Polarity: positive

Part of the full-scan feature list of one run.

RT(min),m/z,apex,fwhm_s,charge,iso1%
4.52,612.178,1.2e1,5,-,-
4.53,593.165,2.9e1,12,-,-
4.53,597.185,2.1e1,3,-,-
4.54,279.176,3.4e1,5,-,-
4.54,145.934,1.3e1,6,-,-
4.55,309.063,2.2e1,4,-,-
4.55,711.196,1.9e1,3,-,-
4.57,758.209,4.8e1,3,-,-
4.57,115.970,1.1e1,3,-,-
4.58,130.011,1.2e1,12,-,-
4.60,186.965,3.6e1,5,-,-
4.60,158.007,3.3e1,20,-,-
4.62,347.172,5.7e1,3,-,-
4.62,581.164,4.3e1,2,-,-
4.62,111.983,2.0e1,5,-,-
4.62,363.146,2.0e1,4,-,-
4.63,370.249,5.7e1,3,-,-
4.63,356.229,2.2e1,3,-,-
4.63,110.021,1.5e1,17,-,-
4.63,163.134,3.0e1,4,-,-
4.63,102.015,1.8e1,12,-,-
4.65,538.231,5.0e1,5,-,-
4.65,565.152,2.0e1,3,-,-
4.66,543.194,1.7e1,3,-,-
4.67,788.211,4.5e1,4,1,66
4.68,595.163,5.8e1,3,-,-
4.70,577.162,3.6e1,16,-,-
4.70,141.963,3.0e1,4,-,-
4.71,625.186,2.7e1,6,-,-
4.72,557.165,3.3e1,4,-,-
4.73,186.962,3.6e1,11,-,-
4.74,557.177,2.1e1,5,-,-
4.74,699.069,1.2e1,6,-,-
4.74,656.199,3.2e1,3,-,-
4.74,831.242,2.5e1,2,-,-
4.75,271.064,3.5e1,2,-,-
4.75,114.973,1.2e1,9,-,-
4.76,339.084,5.4e1,6,-,-
4.77,595.166,3.8e1,6,-,-
4.77,480.120,3.0e1,4,-,-
4.77,344.265,2.4e1,3,-,-
4.77,322.073,1.4e1,5,-,-
4.78,112.018,1.8e1,14,-,-
4.80,111.987,1.6e1,9,-,-
4.81,207.066,2.4e1,3,-,-
4.81,758.015,1.6e1,4,-,-
4.82,758.697,2.0e1,4,-,-
4.82,130.012,1.3e1,3,-,-
4.82,624.278,1.2e1,4,-,-
4.84,854.138,4.8e1,4,-,-
4.84,147.049,3.3e1,4,-,-
4.85,855.149,5.9e1,3,-,-
4.85,813.184,2.2e1,4,-,-
4.85,800.212,1.9e1,5,-,-
4.85,815.212,1.5e1,4,-,-
4.86,795.125,4.5e1,3,-,-
4.86,1512.422,2.7e1,2,-,-
4.86,1542.417,2.6e1,3,1,54
4.86,398.069,1.3e1,4,-,-
4.87,177.059,4.6e1,6,-,-
4.87,1266.383,2.6e1,3,-,-
4.87,797.657,2.2e1,4,-,-
4.88,648.089,2.6e1,4,-,-
4.88,413.072,2.5e1,5,-,-
4.88,649.094,2.5e1,5,-,-
4.88,546.039,1.9e1,3,-,-
4.88,413.580,1.5e1,4,-,-
4.89,824.629,1.4e1,4,-,-
4.90,787.227,1.4e1,3,-,-
4.90,385.135,3.4e1,2,-,-
4.91,347.080,6.0e1,3,-,-
4.91,302.074,4.9e1,4,-,-
4.94,595.172,4.2e1,10,-,-
4.94,186.963,3.1e1,5,-,-
4.94,712.256,2.0e1,3,-,-
4.95,112.963,1.4e1,12,-,-
4.96,111.984,1.8e1,5,-,-
4.97,156.973,1.2e1,5,-,-
4.98,182.193,5.1e1,3,-,-
4.98,347.078,3.1e1,3,-,-
4.99,186.961,3.4e1,12,-,-
4.99,672.205,1.7e1,4,-,-
4.99,497.136,1.4e1,5,-,-
5.00,659.204,5.3e1,3,-,-
5.00,100.511,1.3e1,8,-,-
5.01,742.221,1.2e1,4,-,-
5.01,209.157,2.2e1,3,-,-
5.02,331.083,4.8e1,8,-,-
5.02,510.238,2.7e1,4,-,-
5.02,772.210,2.5e1,4,-,-
5.02,624.293,1.5e1,3,-,-
5.02,112.021,1.5e1,4,-,-
5.02,565.161,1.3e1,4,-,-
5.02,538.269,1.2e1,4,-,-
5.03,594.283,2.6e1,8,-,-
5.03,738.129,1.7e1,4,-,-
5.03,661.191,1.5e1,2,-,-
5.04,102.013,1.1e1,9,-,-
5.05,655.190,3.6e1,3,-,-
5.07,130.013,1.5e1,5,-,-
5.07,139.989,1.2e1,7,-,-
5.08,111.021,5.0e1,28,-,-
5.09,158.008,2.9e1,18,-,-
5.09,139.989,1.2e1,7,-,-
5.10,115.965,1.9e1,5,-,-
5.11,447.189,2.7e1,3,-,-
5.11,127.041,1.5e1,5,-,-
5.11,145.053,1.1e1,3,-,-
5.12,351.074,4.6e1,4,-,-
5.12,442.234,2.4e1,4,-,-
5.12,115.970,1.7e1,5,-,-
5.12,838.740,1.5e1,3,-,-
5.12,163.065,1.5e1,3,-,-
5.12,552.259,2.2e1,5,-,-
5.12,744.203,2.0e1,3,-,-
5.13,596.179,1.5e1,3,-,-
5.14,141.964,3.4e1,19,-,-
5.14,787.212,2.1e1,3,-,-
5.16,186.963,4.1e1,14,-,-
5.17,130.970,5.7e1,60,-,-
5.17,589.341,1.2e1,3,-,-
5.18,145.936,1.7e1,8,-,-
5.18,111.021,5.0e1,28,-,-
5.18,588.327,2.9e1,4,-,-
5.18,130.012,1.2e1,3,-,-
5.21,659.201,4.5e1,4,-,-
5.22,171.994,1.2e1,2,-,-
5.23,263.976,2.4e1,3,-,-
5.23,105.035,2.2e1,3,-,-
5.23,111.983,1.8e1,6,-,-
5.23,123.047,1.5e1,4,-,-
5.24,557.168,2.0e1,4,-,-
5.25,128.955,5.0e1,52,-,-
5.25,891.191,3.3e1,4,1,57
5.26,171.998,1.3e1,8,-,-
5.29,592.061,5.2e1,4,1,45
5.29,633.093,2.9e1,4,-,-
5.29,1531.319,3.9e1,3,-,-
5.29,631.119,1.3e1,4,-,-
5.29,634.085,1.3e1,4,-,-
5.29,731.264,1.1e1,4,-,-
5.30,525.128,3.4e1,5,-,-
5.30,509.145,1.6e1,7,-,-
5.30,1007.241,1.5e1,2,-,-
5.30,793.120,1.2e1,4,-,-
5.31,141.960,3.0e1,3,-,-
5.32,527.154,5.7e1,4,-,-
5.32,829.184,4.7e1,4,1,54
5.32,215.191,1.9e1,3,-,-
5.32,772.221,1.5e1,4,-,-
5.32,469.049,1.4e1,5,-,-
5.33,829.196,5.1e1,5,1,50
5.34,507.122,5.4e1,3,-,-
5.34,301.076,1.2e1,4,-,-
5.34,846.237,1.1e1,3,-,-
5.35,191.148,3.5e1,3,-,-
5.35,133.106,3.4e1,3,-,-
5.36,141.965,3.1e1,6,1,16
5.36,112.959,1.5e1,6,-,-
5.37,128.955,5.2e1,14,-,-
5.38,158.005,2.9e1,12,-,-
5.38,172.002,1.3e1,7,-,-
5.39,495.151,1.1e1,3,-,-
5.40,158.011,3.1e1,3,-,-
5.42,111.019,4.6e1,9,-,-
5.42,112.017,2.4e1,8,-,-
5.43,100.510,1.6e1,7,-,-
5.45,112.019,2.2e1,23,-,-
5.45,685.185,1.4e1,5,-,-
5.45,186.959,3.3e1,10,-,-
5.48,110.019,2.0e1,16,-,-
5.51,744.226,5.1e1,4,-,-
5.51,158.010,2.8e1,4,-,-
5.51,102.012,1.3e1,5,-,-
5.51,331.085,5.3e1,3,-,-
5.51,771.241,1.7e1,5,-,-
5.52,111.988,2.1e1,8,-,-
5.52,130.010,1.9e1,7,-,-
5.53,714.222,2.4e1,4,-,-
5.53,159.970,1.6e1,9,-,-
5.54,671.205,2.3e1,2,-,-
5.54,790.155,2.2e1,5,1,56
5.54,736.220,2.0e1,4,-,-
5.55,491.124,1.5e1,5,-,-
5.55,592.215,1.1e1,4,-,-
5.56,115.968,1.5e1,9,-,-
5.56,158.006,2.9e1,6,-,-
5.57,801.232,4.2e1,4,-,-
5.57,557.178,2.9e1,5,-,-
5.60,102.019,1.4e1,4,-,-
5.60,741.226,1.2e1,2,-,-
5.61,186.961,4.1e1,15,-,-
5.61,112.961,1.5e1,14,-,-
5.61,172.003,1.1e1,4,-,-
5.66,110.018,1.7e1,6,-,-
5.67,130.013,1.7e1,5,-,-
5.67,115.968,1.5e1,4,-,-
5.67,102.015,1.3e1,4,-,-
5.69,567.173,3.3e1,5,-,-
5.69,114.974,1.5e1,9,-,-
5.72,141.963,3.6e1,31,-,-
5.72,112.958,1.2e1,6,-,-
5.75,158.006,2.8e1,14,-,-
5.75,154.994,1.5e1,5,-,-
5.75,143.967,1.3e1,4,-,-
5.78,411.043,5.5e1,4,1,22
5.78,331.085,1.6e1,6,-,-
5.80,186.962,3.2e1,5,-,-
5.80,112.962,1.5e1,4,-,-
5.81,159.970,1.6e1,8,-,-
5.83,468.239,1.7e1,4,-,-
5.83,1050.685,1.2e1,4,-,-
5.83,719.221,1.6e1,4,-,-
5.84,114.967,1.3e1,5,-,-
5.85,111.986,1.8e1,9,-,-
5.85,1048.769,1.6e1,5,-,-
5.89,237.962,2.9e1,4,-,-
5.89,139.037,2.8e1,4,-,-
5.89,112.018,2.6e1,8,-,-
5.90,171.155,1.4e1,6,-,-
5.90,121.029,1.2e1,2,-,-
5.92,358.141,1.7e1,3,-,-
5.93,115.965,1.5e1,7,-,-
5.94,110.020,2.3e1,14,-,-
5.94,115.969,1.9e1,6,-,-
5.94,145.932,1.7e1,2,-,-
5.96,186.959,3.7e1,5,-,-
5.96,1482.194,1.4e1,4,-,-
5.96,114.975,1.2e1,11,-,-
5.97,158.007,2.9e1,43,-,-
5.98,111.987,2.4e1,5,-,-
6.01,130.012,1.6e1,18,-,-
6.01,112.958,1.6e1,6,-,-
6.01,117.936,1.2e1,5,-,-
6.04,699.200,2.8e1,5,1,46
6.04,111.521,1.2e1,4,-,-
6.05,186.964,4.4e1,4,-,-
6.05,631.180,1.5e1,4,-,-
6.05,159.967,1.3e1,3,-,-
6.05,659.192,2.6e1,5,-,-
6.05,775.222,2.5e1,5,-,-
6.05,599.127,1.5e1,3,-,-
6.07,169.980,1.4e1,7,-,-
6.11,141.962,3.9e1,8,-,-
6.11,149.960,1.2e1,7,-,-
6.12,689.216,4.9e1,5,-,-
6.12,102.017,1.4e1,3,-,-
6.16,111.985,2.2e1,13,-,-
6.16,110.020,2.1e1,14,-,-
6.16,1463.589,1.5e1,4,-,-
6.17,139.994,1.7e1,5,-,-
6.18,114.973,1.4e1,4,-,-
6.18,100.509,1.3e1,17,-,-
6.19,171.998,1.1e1,6,-,-
6.20,186.961,4.2e1,10,-,-
6.21,111.988,2.0e1,10,-,-
6.22,169.982,1.7e1,11,-,-
6.22,154.998,1.2e1,7,-,-
6.22,1461.867,3.9e1,4,-,-
6.23,643.181,2.3e1,3,-,-
6.23,558.179,1.5e1,5,-,-
6.24,112.019,3.2e1,26,-,-
6.26,141.964,3.6e1,5,-,-
6.28,287.065,2.2e1,3,-,-
6.29,287.056,1.4e1,5,-,-
6.30,689.227,2.2e1,4,-,-
6.31,430.132,6.0e1,4,1,31
6.31,1464.062,1.4e1,3,-,-
6.32,613.175,1.3e1,4,-,-
6.33,179.149,3.2e1,4,-,-
6.33,399.197,2.9e1,4,-,-
6.33,161.137,2.5e1,5,-,-
6.34,301.258,1.7e1,4,-,-
6.35,141.962,3.3e1,4,-,-
6.36,669.193,3.0e1,3,-,-
6.36,457.118,1.5e1,3,-,-
6.37,111.988,2.2e1,9,-,-
6.37,169.981,1.6e1,3,-,-
6.37,159.967,1.4e1,4,-,-
6.39,778.232,4.3e1,3,-,-
6.39,743.213,2.5e1,4,-,-
6.39,760.219,2.3e1,5,-,-
6.40,778.242,4.5e1,5,1,76
6.40,145.938,1.4e1,9,-,-
6.40,112.960,1.1e1,3,-,-
6.41,802.222,4.9e1,3,-,-
6.41,177.059,3.1e1,5,-,-
6.41,255.218,2.6e1,4,-,-
6.41,807.209,1.4e1,4,-,-
6.41,114.974,1.3e1,6,-,-
6.42,556.157,5.5e1,4,-,-
6.42,817.208,2.4e1,4,-,-
6.42,139.989,1.5e1,16,-,-
6.43,130.013,1.5e1,3,-,-
6.43,417.081,1.5e1,5,-,-
6.45,156.969,1.6e1,4,-,-
6.45,159.971,1.4e1,8,-,-
6.46,145.934,1.4e1,4,-,-
6.47,729.206,3.4e1,4,-,-
6.48,419.105,3.0e1,5,-,-
6.48,182.980,1.5e1,5,-,-
6.48,100.510,1.3e1,18,-,-
6.49,110.020,2.4e1,13,-,-
6.51,169.982,1.7e1,4,-,-
6.52,102.018,1.5e1,3,-,-
6.52,130.011,1.4e1,6,-,-
6.53,141.965,3.5e1,13,-,-
6.57,171.997,1.3e1,4,-,-
6.60,241.890,1.2e1,3,-,-
6.61,315.237,1.9e1,3,-,-
6.61,172.002,1.6e1,8,-,-
6.63,159.970,1.4e1,11,-,-
6.64,549.310,2.5e1,4,-,-
6.65,800.291,1.5e1,2,-,-
6.65,130.006,1.2e1,3,-,-
6.66,115.966,1.6e1,12,-,-
6.66,145.934,1.4e1,3,-,-
6.66,567.326,1.3e1,4,-,-
6.68,186.961,4.9e1,57,-,-
6.73,186.965,4.3e1,7,-,-
6.74,557.170,1.6e1,2,-,-
6.74,803.248,1.5e1,5,-,-
6.74,838.288,1.1e1,5,-,-
6.77,110.021,2.0e1,4,-,-
6.78,139.995,1.3e1,6,-,-
6.79,114.971,1.5e1,6,-,-
6.80,158.005,2.8e1,8,-,-
6.80,111.523,1.2e1,2,-,-
6.81,169.982,1.9e1,12,-,-
6.81,130.014,1.3e1,9,-,-
6.81,145.932,1.3e1,4,-,-
6.81,117.937,1.2e1,6,-,-
6.82,171.999,1.9e1,8,-,-
6.82,130.010,1.8e1,7,-,-
6.83,102.016,1.5e1,3,-,-
6.84,111.988,2.3e1,12,-,-
6.86,159.970,1.2e1,5,-,-
6.87,112.961,2.0e1,6,-,-
6.90,159.964,1.4e1,6,-,-
6.91,141.963,4.1e1,38,-,-
6.92,599.180,1.4e1,3,-,-
6.92,100.509,1.2e1,13,-,-
6.93,145.936,1.8e1,3,-,-
6.93,139.990,1.5e1,4,-,-
6.95,158.006,2.9e1,24,-,-
6.98,130.013,1.9e1,8,-,-
6.98,171.995,1.7e1,5,-,-
6.98,599.316,4.6e1,5,-,-
6.98,115.969,1.9e1,32,-,-
6.98,557.178,1.6e1,6,-,-
6.99,169.979,1.7e1,6,-,-
7.00,154.993,1.6e1,5,-,-
7.00,159.968,1.6e1,6,-,-
7.02,497.152,2.4e1,3,-,-
7.03,112.961,1.4e1,6,-,-
7.03,241.897,1.3e1,7,-,-
7.04,100.508,1.5e1,7,-,-
7.06,171.995,1.8e1,2,-,-
7.08,185.001,1.2e1,6,-,-
7.09,102.014,1.1e1,12,-,-
7.10,100.510,1.5e1,4,-,-
7.10,130.015,1.5e1,3,-,-
7.14,169.985,1.3e1,5,-,-
7.15,360.278,4.3e1,5,-,-
7.15,301.077,3.6e1,5,-,-
7.15,267.072,3.2e1,5,-,-
7.15,386.151,1.6e1,4,-,-
7.16,177.132,3.1e1,5,-,-
7.16,346.265,2.4e1,4,-,-
7.16,716.391,2.1e1,5,-,-
7.16,167.149,1.2e1,5,-,-
7.17,385.157,4.9e1,4,-,-
7.17,159.121,3.2e1,6,-,-
7.17,213.152,2.5e1,5,-,-
7.17,196.149,2.3e1,4,-,-
7.17,708.384,1.6e1,4,-,-
7.17,1092.519,1.5e1,4,-,-
7.17,603.426,1.4e1,5,-,-
7.18,681.422,4.1e1,6,-,-
7.18,235.172,3.1e1,6,-,-
7.18,487.347,1.4e1,4,-,-
7.18,239.180,1.3e1,5,-,-
7.19,257.200,3.5e1,4,-,-
7.20,139.993,1.6e1,16,-,-
7.21,331.090,2.4e1,3,-,-
7.21,675.242,1.9e1,4,-,-
7.23,111.983,2.9e1,5,-,-
7.25,171.996,1.6e1,5,-,-
7.26,159.975,1.3e1,4,-,-
7.26,158.004,1.9e1,4,-,-
7.27,141.965,3.4e1,4,-,-
7.27,111.987,2.3e1,7,-,-
7.29,169.983,1.8e1,3,-,-
7.31,156.970,1.6e1,5,-,-
7.34,171.997,1.6e1,7,-,-
7.35,154.989,1.6e1,7,-,-
7.35,241.889,1.3e1,4,-,-
7.37,110.021,2.6e1,23,-,-
7.38,102.016,1.5e1,5,-,-
7.39,112.963,1.4e1,4,-,-
